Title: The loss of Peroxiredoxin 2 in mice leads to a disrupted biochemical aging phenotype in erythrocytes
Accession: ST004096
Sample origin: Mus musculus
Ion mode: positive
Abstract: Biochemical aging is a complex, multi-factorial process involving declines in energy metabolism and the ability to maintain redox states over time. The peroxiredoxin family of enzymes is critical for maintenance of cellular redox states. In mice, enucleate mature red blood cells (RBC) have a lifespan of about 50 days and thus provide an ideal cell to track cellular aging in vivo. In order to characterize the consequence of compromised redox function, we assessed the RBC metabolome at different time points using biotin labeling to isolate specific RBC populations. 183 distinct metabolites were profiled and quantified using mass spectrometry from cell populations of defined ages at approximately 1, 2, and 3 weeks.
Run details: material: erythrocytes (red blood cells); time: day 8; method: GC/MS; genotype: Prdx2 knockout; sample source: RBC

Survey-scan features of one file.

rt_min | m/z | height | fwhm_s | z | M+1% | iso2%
3.44 | 130.1 | 5.3e6 | 1 | 1 | 13 | 4
3.44 | 158.2 | 9.5e5 | 1 | - | - | -
3.44 | 129.2 | 5.7e5 | 1 | - | - | -
3.46 | 76.5 | 3.0e5 | 2 | - | - | -
3.49 | 171.9 | 4.8e5 | 2 | - | - | -
3.49 | 174.1 | 2.7e7 | 1 | 1 | 17 | 7
3.49 | 100.0 | 2.1e7 | 1 | 1 | 11 | 4
3.49 | 73.0 | 1.9e7 | 1 | 1 | 10 | -
3.49 | 59.1 | 6.3e6 | 1 | 1 | 7 | 3
3.49 | 86.1 | 3.6e6 | 1 | 1 | 10 | 6
3.49 | 130.1 | 2.3e6 | 1 | - | - | -
3.49 | 172.4 | 1.2e6 | 1 | - | - | -
3.49 | 189.2 | 1.2e6 | 1 | 1 | 22 | -
3.49 | 131.1 | 1.0e6 | 1 | - | - | -
3.49 | 117.1 | 1.0e6 | 1 | - | - | -
3.49 | 58.2 | 8.6e5 | 1 | - | - | -
3.49 | 114.1 | 7.1e5 | 1 | - | - | -
3.49 | 116.1 | 5.8e5 | 1 | - | - | -
3.49 | 129.5 | 4.0e5 | 2 | - | - | -
3.49 | 115.1 | 3.5e5 | 1 | - | - | -
3.49 | 98.2 | 3.4e5 | 1 | - | - | -
3.49 | 158.2 | 3.2e5 | 1 | - | - | -
3.49 | 103.0 | 3.0e5 | 1 | 1 | 11 | -
3.49 | 132.1 | 2.8e5 | 1 | - | - | -
3.49 | 172.9 | 1.6e6 | 1 | - | - | -
3.49 | 99.1 | 1.4e6 | 1 | - | - | -
3.49 | 79.6 | 7.5e5 | 1 | - | - | -
3.49 | 85.1 | 5.5e5 | 2 | - | - | -
3.49 | 171.3 | 2.9e5 | 2 | - | - | -
3.51 | 55.2 | 9.9e5 | 1 | - | - | -
3.51 | 54.1 | 8.1e5 | 1 | - | - | -
3.51 | 56.1 | 1.7e7 | 1 | 1 | 4 | -
3.51 | 71.1 | 6.7e6 | 1 | - | - | -
3.51 | 113.1 | 4.1e6 | 1 | - | - | -
3.51 | 70.1 | 2.3e6 | 1 | - | - | -
3.51 | 112.3 | 1.0e6 | 1 | - | - | -
3.51 | 68.1 | 2.9e5 | 1 | - | - | -
3.53 | 163.0 | 1.4e6 | 1 | 1 | 14 | 9
3.54 | 171.2 | 2.8e6 | 1 | - | - | -
3.54 | 172.2 | 8.2e5 | 2 | - | - | -
3.54 | 78.0 | 4.6e5 | 1 | - | - | -
3.54 | 64.1 | 4.6e5 | 2 | - | - | -
3.54 | 170.1 | 3.4e5 | 2 | - | - | -
3.55 | 141.0 | 4.1e5 | 2 | - | - | -
3.55 | 73.0 | 9.9e7 | 1 | 1 | 8 | 3
3.55 | 144.1 | 8.3e7 | 1 | 1 | 12 | 3
3.55 | 158.1 | 2.8e7 | 1 | 1 | 13 | 3
3.55 | 59.1 | 1.2e7 | 1 | 1 | 9 | 3
3.55 | 102.1 | 5.3e6 | 1 | 1 | 9 | 4
3.55 | 70.1 | 4.9e6 | 1 | - | - | -
3.55 | 100.1 | 4.6e6 | 1 | - | - | -
3.55 | 142.4 | 4.4e6 | 1 | - | - | -
3.55 | 142.9 | 2.8e6 | 2 | - | - | -
3.55 | 58.1 | 2.6e6 | 1 | - | - | -
3.55 | 56.1 | 2.3e6 | 1 | - | - | -
3.55 | 86.1 | 2.2e6 | 1 | - | - | -
3.55 | 57.1 | 2.2e6 | 1 | - | - | -
3.55 | 98.1 | 1.9e6 | 1 | - | - | -
3.55 | 114.1 | 1.7e6 | 1 | - | - | -
3.55 | 141.6 | 1.7e6 | 1 | - | - | -
3.55 | 156.2 | 1.6e6 | 1 | - | - | -
3.55 | 157.0 | 1.6e6 | 1 | - | - | -
3.55 | 55.1 | 1.5e6 | 1 | - | - | -
3.55 | 84.1 | 1.4e6 | 1 | - | - | -
3.55 | 101.2 | 1.0e6 | 1 | - | - | -
3.55 | 64.4 | 9.8e5 | 2 | - | - | -
3.55 | 173.2 | 8.5e5 | 1 | 1 | 19 | 6
3.55 | 69.1 | 7.2e5 | 1 | - | - | -
3.55 | 116.1 | 6.7e5 | 1 | - | - | -
3.55 | 99.2 | 6.4e5 | 1 | - | - | -
3.55 | 130.1 | 5.5e5 | 1 | - | - | -
3.55 | 87.1 | 5.1e5 | 1 | - | - | -
3.55 | 115.2 | 4.9e5 | 2 | - | - | -
3.55 | 54.1 | 4.6e5 | 1 | - | - | -
3.55 | 85.1 | 3.9e5 | 2 | - | - | -
3.55 | 140.4 | 3.5e5 | 2 | - | - | -
3.55 | 155.1 | 2.8e5 | 2 | - | - | -
3.56 | 72.1 | 6.7e6 | 2 | - | - | -
3.56 | 128.2 | 9.5e5 | 1 | - | - | -
3.56 | 64.7 | 7.4e5 | 1 | - | - | -
3.56 | 68.1 | 3.4e5 | 1 | - | - | -
3.63 | 105.1 | 3.0e5 | 1 | 1 | 13 | -
3.64 | 120.0 | 2.8e5 | 3 | - | - | -
3.65 | 72.1 | 5.2e6 | 1 | - | - | -
3.65 | 87.1 | 4.3e6 | 1 | 1 | 6 | 1
3.65 | 58.1 | 3.2e6 | 1 | - | - | -
3.65 | 71.1 | 6.5e5 | 1 | - | - | -
3.66 | 74.1 | 1.0e6 | 2 | - | - | -
3.66 | 71.5 | 7.6e5 | 2 | - | - | -
3.66 | 86.1 | 3.7e5 | 2 | - | - | -
3.66 | 55.1 | 3.7e5 | 2 | - | - | -
3.66 | 70.1 | 2.9e5 | 2 | - | - | -
3.66 | 75.0 | 8.2e5 | 4 | - | - | -
3.66 | 129.1 | 5.6e5 | 1 | - | - | -
3.66 | 56.1 | 3.0e5 | 2 | - | - | -
3.67 | 73.0 | 7.8e6 | 2 | - | - | -
3.67 | 130.1 | 6.3e6 | 1 | 1 | 12 | 4
3.67 | 158.2 | 1.3e6 | 1 | 1 | 15 | 3
3.67 | 59.1 | 8.2e5 | 1 | 1 | 9 | 8
3.67 | 116.1 | 5.1e5 | 1 | 1 | 14 | -
3.69 | 281.1 | 1.8e6 | 1 | 1 | 32 | 22
3.69 | 207.1 | 9.4e5 | 3 | - | - | -
3.71 | 221.1 | 3.9e6 | 1 | - | - | -
3.71 | 222.2 | 1.2e6 | 1 | - | - | -
3.71 | 220.4 | 7.7e5 | 1 | - | - | -
3.71 | 223.1 | 5.7e5 | 1 | 1 | 22 | 4
3.71 | 263.2 | 5.3e5 | 1 | 1 | 26 | -
3.71 | 133.0 | 4.6e5 | 2 | 1 | 14 | 11
3.71 | 205.1 | 4.5e5 | 1 | - | - | -
3.71 | 175.0 | 2.8e5 | 1 | - | - | -
3.87 | 86.1 | 1.2e6 | 1 | 1 | 8 | 4
3.87 | 69.0 | 5.2e5 | 1 | - | - | -
3.87 | 183.1 | 4.1e5 | 1 | 1 | 13 | -
3.87 | 126.0 | 3.7e5 | 2 | 1 | 9 | -
3.88 | 58.1 | 5.7e6 | 1 | 1 | 5 | 1
3.88 | 72.1 | 1.9e6 | 1 | - | - | -
3.88 | 115.1 | 1.4e6 | 1 | 1 | 8 | -
3.88 | 56.1 | 7.0e5 | 1 | - | - | -
3.88 | 57.1 | 4.0e5 | 1 | - | - | -
3.88 | 100.2 | 3.2e5 | 2 | - | - | -
3.90 | 281.1 | 3.8e5 | 2 | - | - | -
3.90 | 105.1 | 3.6e5 | 1 | 1 | 13 | -
3.95 | 75.0 | 7.6e5 | 2 | - | - | -
3.96 | 76.1 | 2.9e5 | 2 | - | - | -
3.99 | 146.8 | 3.0e5 | 3 | - | - | -
4.05 | 72.1 | 3.6e5 | 1 | - | - | -
4.08 | 147.1 | 1.1e7 | 1 | 1 | 16 | 8
4.08 | 262.2 | 2.3e6 | 1 | 1 | 27 | 15
4.08 | 131.1 | 8.5e5 | 1 | - | - | -
4.08 | 168.1 | 5.3e5 | 1 | 1 | 15 | -
4.08 | 150.2 | 4.3e5 | 1 | - | - | -
4.08 | 135.0 | 2.9e5 | 1 | - | - | -
4.08 | 71.2 | 2.8e5 | 1 | - | - | -
4.08 | 173.4 | 2.8e5 | 1 | - | - | -
4.08 | 73.0 | 1.6e7 | 1 | 1 | 8 | 6
4.08 | 174.1 | 2.3e6 | 1 | 1 | 15 | 10
4.08 | 77.0 | 2.1e6 | 1 | 1 | 10 | 4
4.08 | 151.1 | 2.0e6 | 1 | 1 | 15 | 9
4.08 | 100.0 | 1.2e6 | 1 | 1 | 12 | 10
4.08 | 266.2 | 1.1e6 | 1 | 1 | 26 | 15
4.08 | 145.3 | 6.3e5 | 2 | - | - | -
4.08 | 72.0 | 6.0e5 | 1 | - | - | -
4.08 | 221.1 | 5.7e5 | 1 | 1 | 25 | -
4.08 | 59.1 | 4.5e5 | 1 | - | - | -
4.08 | 133.1 | 4.2e5 | 1 | - | - | -
4.08 | 158.1 | 3.9e5 | 2 | - | - | -
4.08 | 192.1 | 3.1e5 | 8 | - | - | -
4.08 | 224.2 | 2.8e5 | 1 | - | - | -
4.08 | 146.4 | 4.3e5 | 2 | - | - | -
4.08 | 76.1 | 2.8e5 | 2 | - | - | -
4.11 | 72.3 | 3.1e5 | 3 | - | - | -
4.14 | 77.1 | 4.4e5 | 4 | - | - | -
4.15 | 207.1 | 1.3e6 | 2 | 1 | 25 | 11
4.22 | 86.1 | 9.7e5 | 1 | 1 | 11 | 3
4.31 | 207.1 | 1.1e6 | 2 | 1 | 19 | 15
4.33 | 130.1 | 1.9e6 | 1 | - | - | -
4.33 | 174.1 | 1.7e6 | 1 | 1 | 14 | 7
4.33 | 100.0 | 2.9e5 | 2 | - | - | -
4.34 | 189.2 | 4.1e5 | 1 | - | - | -
4.34 | 100.3 | 3.1e5 | 2 | - | - | -
4.35 | 146.3 | 7.2e5 | 2 | - | - | -
4.36 | 73.0 | 3.2e7 | 1 | 1 | 9 | 11
4.36 | 147.1 | 2.7e7 | 1 | 1 | 15 | 7
4.36 | 117.1 | 1.5e7 | 1 | 1 | 12 | 5
4.36 | 191.2 | 3.8e6 | 1 | 1 | 24 | 12
4.36 | 190.2 | 2.6e6 | 1 | - | - | -
4.36 | 66.1 | 2.2e6 | 1 | - | - | -
4.36 | 133.1 | 1.8e6 | 1 | 1 | 11 | 8
4.36 | 145.8 | 1.5e6 | 1 | - | - | -
4.36 | 59.1 | 1.3e6 | 1 | - | - | -
4.36 | 131.1 | 1.1e6 | 1 | - | - | -
4.36 | 219.2 | 1.0e6 | 1 | 1 | 16 | 9
4.36 | 88.1 | 9.4e5 | 1 | - | - | -
4.36 | 189.4 | 9.2e5 | 1 | - | - | -
4.36 | 145.2 | 8.0e5 | 2 | - | - | -
4.36 | 58.1 | 6.8e5 | 1 | - | - | -
4.36 | 71.0 | 6.1e5 | 1 | - | - | -
4.36 | 55.1 | 5.5e5 | 1 | - | - | -
4.36 | 115.2 | 5.4e5 | 2 | - | - | -
4.36 | 101.0 | 4.9e5 | 1 | - | - | -
4.36 | 61.1 | 4.2e5 | 1 | 1 | 9 | 10
4.36 | 67.0 | 4.1e5 | 1 | - | - | -
4.36 | 132.2 | 3.9e5 | 1 | - | - | -
4.36 | 102.1 | 3.4e5 | 1 | - | - | -
4.36 | 188.2 | 3.2e5 | 11 | - | - | -
4.36 | 52.1 | 3.0e5 | 1 | - | - | -
4.36 | 72.1 | 2.2e6 | 2 | - | - | -
4.36 | 116.0 | 1.1e6 | 1 | - | - | -
4.36 | 87.1 | 3.5e5 | 1 | - | - | -
4.36 | 57.1 | 3.4e5 | 1 | - | - | -
4.37 | 115.9 | 3.3e5 | 2 | - | - | -
4.42 | 221.2 | 3.7e5 | 1 | - | - | -
4.46 | 73.0 | 4.2e6 | 1 | 1 | 10 | 11
4.46 | 103.1 | 5.4e5 | 1 | - | - | -
4.46 | 192.1 | 5.2e5 | 1 | - | - | -
4.50 | 75.1 | 5.6e5 | 2 | - | - | -
4.50 | 160.1 | 3.6e5 | 1 | 1 | 12 | -
4.69 | 188.2 | 6.8e5 | 1 | 1 | 19 | -
4.69 | 143.1 | 3.1e6 | 1 | 1 | 13 | 5
4.69 | 70.1 | 6.8e5 | 1 | - | - | -
4.69 | 59.1 | 3.3e5 | 1 | - | - | -
4.69 | 101.0 | 2.7e5 | 1 | - | - | -
4.72 | 84.2 | 1.0e6 | 2 | - | - | -
4.72 | 76.0 | 6.6e5 | 2 | - | - | -
4.72 | 170.0 | 6.4e5 | 1 | 1 | 18 | 4
4.72 | 126.6 | 4.6e5 | 2 | - | - | -
4.73 | 86.1 | 4.8e7 | 1 | 1 | 5 | -
4.73 | 73.0 | 2.0e7 | 1 | 1 | 8 | 6
4.73 | 77.0 | 7.2e6 | 1 | 1 | 11 | 3
4.73 | 198.1 | 6.2e6 | 1 | 1 | 12 | 4
4.73 | 85.1 | 6.1e6 | 1 | - | - | -
4.73 | 58.1 | 4.4e6 | 1 | - | - | -
4.73 | 72.0 | 4.0e6 | 1 | - | - | -
4.73 | 56.1 | 3.5e6 | 1 | - | - | -
4.73 | 57.1 | 2.5e6 | 1 | - | - | -
4.73 | 70.1 | 2.2e6 | 1 | - | - | -
4.73 | 127.1 | 1.5e6 | 1 | 1 | 11 | -
4.73 | 120.0 | 1.2e6 | 2 | 1 | 8 | 6
4.73 | 69.0 | 1.1e6 | 1 | - | - | -
4.73 | 130.1 | 9.4e5 | 1 | 1 | 18 | 10
4.73 | 71.1 | 8.6e5 | 1 | - | - | -
4.73 | 170.2 | 7.1e5 | 2 | 1 | 16 | 4
4.73 | 59.1 | 6.5e5 | 1 | - | - | -
4.73 | 55.2 | 6.1e5 | 1 | - | - | -
4.73 | 255.2 | 5.1e5 | 1 | 1 | 18 | 10
4.73 | 197.1 | 4.5e5 | 1 | - | - | -
4.73 | 54.1 | 3.6e5 | 1 | - | - | -
4.73 | 113.0 | 3.4e5 | 1 | - | - | -
4.73 | 270.2 | 3.0e5 | 1 | - | - | -
4.73 | 149.1 | 2.9e5 | 1 | 1 | 10 | -
4.73 | 99.1 | 3.1e5 | 1 | - | - | -
4.75 | 116.1 | 6.9e6 | 1 | 1 | 12 | 4
4.75 | 147.1 | 1.5e6 | 2 | - | - | -
4.75 | 115.3 | 4.2e5 | 2 | - | - | -
4.75 | 148.2 | 3.3e5 | 2 | - | - | -
4.75 | 190.2 | 3.3e5 | 2 | - | - | -
4.77 | 170.2 | 5.2e5 | 2 | 1 | 19 | -
4.85 | 82.1 | 8.4e5 | 1 | - | - | -
4.85 | 55.1 | 8.0e5 | 1 | - | - | -
4.85 | 67.1 | 6.9e5 | 2 | 1 | 11 | -
4.85 | 81.1 | 5.9e5 | 2 | - | - | -
4.85 | 59.1 | 3.4e5 | 1 | - | - | -
4.85 | 83.1 | 2.8e5 | 1 | - | - | -
4.86 | 75.0 | 1.0e6 | 1 | - | - | -
4.86 | 81.0 | 5.3e5 | 2 | - | - | -
4.89 | 143.1 | 1.8e6 | 1 | 1 | 17 | 6
4.89 | 72.1 | 4.3e5 | 1 | - | - | -
4.89 | 74.1 | 3.9e5 | 1 | - | - | -
4.89 | 70.1 | 3.3e5 | 1 | - | - | -
4.89 | 188.2 | 3.0e5 | 1 | - | - | -
4.91 | 147.1 | 1.7e6 | 1 | 1 | 16 | 8
4.91 | 101.3 | 3.2e5 | 1 | - | - | -
4.92 | 73.1 | 3.1e6 | 2 | - | - | -
4.92 | 102.1 | 2.8e6 | 1 | 1 | 13 | 3
4.92 | 74.1 | 4.1e5 | 1 | - | - | -
5.01 | 130.2 | 6.1e5 | 1 | 1 | 18 | -
5.01 | 72.2 | 2.9e5 | 6 | - | - | -
5.01 | 188.2 | 7.0e5 | 1 | 1 | 12 | 7
5.08 | 158.2 | 5.0e5 | 1 | 1 | 17 | 5
5.08 | 116.1 | 2.7e5 | 1 | 1 | 17 | -
5.10 | 86.1 | 3.2e5 | 2 | - | - | -
5.13 | 191.2 | 5.8e5 | 1 | - | - | -
5.21 | 72.2 | 2.8e5 | 1 | - | - | -
5.23 | 146.9 | 5.9e5 | 2 | - | - | -
5.31 | 147.1 | 1.3e6 | 2 | - | - | -
5.32 | 91.1 | 3.6e6 | 1 | - | - | -
5.32 | 92.1 | 2.2e6 | 1 | 1 | 8 | 1
5.32 | 148.1 | 1.3e6 | 2 | 1 | 17 | -
5.32 | 77.0 | 4.9e5 | 2 | - | - | -
5.32 | 146.7 | 4.6e5 | 2 | - | - | -
5.32 | 78.1 | 4.1e5 | 1 | - | - | -
5.32 | 105.1 | 3.4e5 | 1 | 1 | 16 | -
5.32 | 90.0 | 3.1e5 | 2 | - | - | -
5.32 | 65.1 | 3.9e5 | 1 | - | - | -
5.32 | 72.3 | 3.1e5 | 2 | - | - | -
5.39 | 241.1 | 3.3e5 | 1 | 1 | 13 | -
5.42 | 147.2 | 1.3e6 | 2 | 1 | 15 | 10
5.42 | 336.2 | 3.5e5 | 1 | - | - | -
5.42 | 261.2 | 3.3e5 | 1 | 1 | 21 | -
5.42 | 73.0 | 4.5e6 | 2 | 1 | 10 | 11
5.42 | 221.1 | 1.6e6 | 1 | 1 | 25 | 15
5.42 | 72.2 | 6.7e5 | 1 | - | - | -
5.42 | 225.1 | 5.4e5 | 1 | 1 | 24 | 9
5.42 | 248.1 | 4.2e5 | 1 | - | - | -
5.45 | 126.1 | 1.5e6 | 2 | 1 | 10 | -
5.45 | 71.1 | 7.1e5 | 2 | - | - | -
5.45 | 56.1 | 5.9e5 | 2 | - | - | -
5.45 | 84.1 | 5.0e5 | 2 | 1 | 9 | -
5.45 | 70.1 | 4.8e5 | 2 | - | - | -
5.45 | 99.1 | 4.7e5 | 2 | - | - | -
5.56 | 223.2 | 3.3e5 | 2 | - | - | -
5.56 | 73.0 | 3.9e6 | 1 | 1 | 9 | -
5.56 | 221.1 | 2.0e6 | 1 | - | - | -
5.56 | 225.1 | 1.3e6 | 1 | 1 | 20 | 10
5.56 | 222.2 | 5.9e5 | 1 | - | - | -
5.56 | 248.1 | 5.2e5 | 1 | 1 | 24 | 8
5.56 | 220.6 | 4.6e5 | 1 | - | - | -
5.56 | 72.2 | 4.5e5 | 1 | - | - | -
5.57 | 188.2 | 3.0e5 | 1 | - | - | -
5.62 | 206.8 | 3.1e5 | 1 | - | - | -
5.63 | 73.0 | 4.8e6 | 1 | 1 | 8 | 9
5.63 | 147.1 | 2.2e6 | 2 | 1 | 17 | 11
5.63 | 192.2 | 5.4e5 | 1 | - | - | -
5.63 | 72.2 | 5.3e5 | 2 | - | - | -
5.63 | 77.1 | 4.8e5 | 3 | - | - | -
5.63 | 174.1 | 4.4e5 | 1 | 1 | 16 | 13
5.63 | 151.1 | 4.2e5 | 1 | - | - | -
5.63 | 103.1 | 4.2e5 | 1 | 1 | 7 | 11
5.64 | 281.1 | 3.2e5 | 1 | 1 | 27 | 23
5.70 | 100.1 | 8.3e5 | 1 | 1 | 3 | -
5.79 | 211.0 | 3.9e5 | 1 | 1 | 9 | 5
5.81 | 174.2 | 6.7e5 | 1 | 1 | 17 | -
5.98 | 147.1 | 1.8e6 | 2 | 1 | 15 | 10
5.98 | 189.1 | 8.3e5 | 2 | 1 | 19 | -
5.98 | 171.2 | 3.8e5 | 1 | 1 | 22 | 22
5.98 | 146.2 | 3.1e5 | 2 | - | - | -
6.08 | 72.6 | 2.7e5 | 2 | - | - | -
6.18 | 297.6 | 2.7e6 | 2 | - | - | -
6.18 | 297.9 | 9.3e6 | 1 | - | - | -
6.18 | 210.1 | 1.1e6 | 1 | - | - | -
6.18 | 227.1 | 1.0e6 | 1 | 1 | 22 | 11
6.18 | 281.9 | 6.2e5 | 1 | - | - | -
6.18 | 281.2 | 4.3e5 | 1 | - | - | -
6.18 | 223.1 | 4.1e5 | 1 | - | - | -
6.18 | 116.1 | 3.4e5 | 2 | - | - | -
6.18 | 114.3 | 3.2e5 | 2 | - | - | -
6.19 | 299.1 | 1.5e8 | 1 | 1 | 23 | 12
6.19 | 73.0 | 5.6e7 | 1 | 1 | 8 | 6
6.19 | 314.1 | 1.7e7 | 1 | 1 | 25 | 14
6.19 | 133.0 | 1.1e7 | 1 | 1 | 15 | 28
6.19 | 283.1 | 8.7e6 | 1 | 1 | 24 | 12
6.19 | 211.0 | 8.0e6 | 1 | 1 | 15 | 6
6.19 | 207.1 | 7.6e6 | 1 | 1 | 23 | 22
6.19 | 297.1 | 5.3e6 | 1 | - | - | -
6.19 | 193.0 | 5.2e6 | 1 | 1 | 20 | 28
6.19 | 147.1 | 5.0e6 | 1 | 1 | 16 | 13
6.19 | 191.1 | 5.0e6 | 1 | - | - | -
6.19 | 225.1 | 3.2e6 | 1 | 1 | 23 | -
6.19 | 296.1 | 2.6e6 | 1 | - | - | -
6.19 | 131.1 | 2.1e6 | 1 | - | - | -
6.19 | 205.1 | 2.0e6 | 1 | - | - | -
6.19 | 313.1 | 1.9e6 | 1 | - | - | -
6.19 | 59.1 | 1.8e6 | 1 | - | - | -
6.19 | 295.3 | 1.8e6 | 1 | - | - | -
6.19 | 189.1 | 1.5e6 | 1 | - | - | -
6.19 | 77.0 | 1.5e6 | 1 | - | - | -
6.19 | 119.0 | 1.4e6 | 1 | - | - | -
6.19 | 192.1 | 1.4e6 | 1 | - | - | -
6.19 | 181.0 | 1.4e6 | 1 | 1 | 18 | -
6.19 | 115.1 | 1.2e6 | 1 | - | - | -
6.19 | 294.5 | 1.1e6 | 1 | - | - | -
6.19 | 121.0 | 1.1e6 | 1 | 1 | 8 | -
6.19 | 137.0 | 1.0e6 | 1 | 1 | 15 | 10
6.19 | 221.2 | 1.0e6 | 1 | 1 | 24 | -
6.19 | 71.1 | 1.0e6 | 1 | - | - | -
6.19 | 117.0 | 1.0e6 | 1 | - | - | -
6.19 | 206.1 | 1.0e6 | 1 | - | - | -
6.19 | 103.0 | 9.8e5 | 1 | - | - | -
6.19 | 190.1 | 9.5e5 | 1 | - | - | -
6.19 | 132.0 | 8.9e5 | 1 | - | - | -
6.19 | 312.4 | 8.5e5 | 1 | - | - | -
6.19 | 269.1 | 8.1e5 | 1 | 1 | 26 | 15
6.19 | 105.0 | 8.0e5 | 1 | - | - | -
6.19 | 151.1 | 7.9e5 | 1 | - | - | -
6.19 | 61.1 | 7.7e5 | 1 | - | - | -
6.19 | 165.0 | 6.9e5 | 1 | - | - | -
6.19 | 293.6 | 6.9e5 | 1 | - | - | -
6.19 | 177.1 | 6.7e5 | 1 | - | - | -
6.19 | 311.5 | 6.3e5 | 1 | - | - | -
6.19 | 167.0 | 6.1e5 | 1 | 1 | 11 | -
6.19 | 179.0 | 6.0e5 | 1 | - | - | -
6.19 | 146.5 | 6.0e5 | 2 | - | - | -
6.19 | 70.1 | 5.8e5 | 1 | - | - | -
6.19 | 224.2 | 5.7e5 | 1 | - | - | -
6.19 | 292.5 | 5.5e5 | 1 | - | - | -
6.19 | 57.1 | 4.9e5 | 1 | - | - | -
6.19 | 267.1 | 4.7e5 | 1 | - | - | -
6.19 | 183.0 | 4.7e5 | 1 | 1 | 14 | -
6.19 | 130.5 | 4.4e5 | 2 | - | - | -
6.19 | 163.1 | 4.2e5 | 1 | - | - | -
6.19 | 310.6 | 4.0e5 | 1 | - | - | -
6.19 | 58.1 | 4.0e5 | 1 | - | - | -
6.19 | 146.1 | 3.9e5 | 1 | - | - | -
6.19 | 145.2 | 3.8e5 | 2 | - | - | -
6.19 | 118.1 | 3.8e5 | 1 | - | - | -
6.19 | 253.0 | 3.8e5 | 1 | - | - | -
6.19 | 197.1 | 3.7e5 | 1 | 1 | 10 | -
6.19 | 123.0 | 3.6e5 | 1 | 1 | 13 | 10
6.19 | 78.1 | 3.4e5 | 1 | - | - | -
6.19 | 104.1 | 3.4e5 | 1 | - | - | -
6.19 | 255.2 | 3.3e5 | 1 | 1 | 16 | 8
6.19 | 89.1 | 3.2e5 | 1 | - | - | -
6.19 | 55.1 | 3.2e5 | 1 | - | - | -
6.19 | 87.1 | 2.9e5 | 1 | - | - | -
6.19 | 178.1 | 2.7e5 | 1 | - | - | -
6.19 | 180.1 | 2.7e5 | 1 | - | - | -
6.19 | 91.1 | 3.8e6 | 1 | - | - | -
6.19 | 72.1 | 3.1e6 | 1 | - | - | -
6.19 | 92.1 | 2.8e6 | 1 | 1 | 12 | 2
6.19 | 162.1 | 1.2e6 | 1 | - | - | -
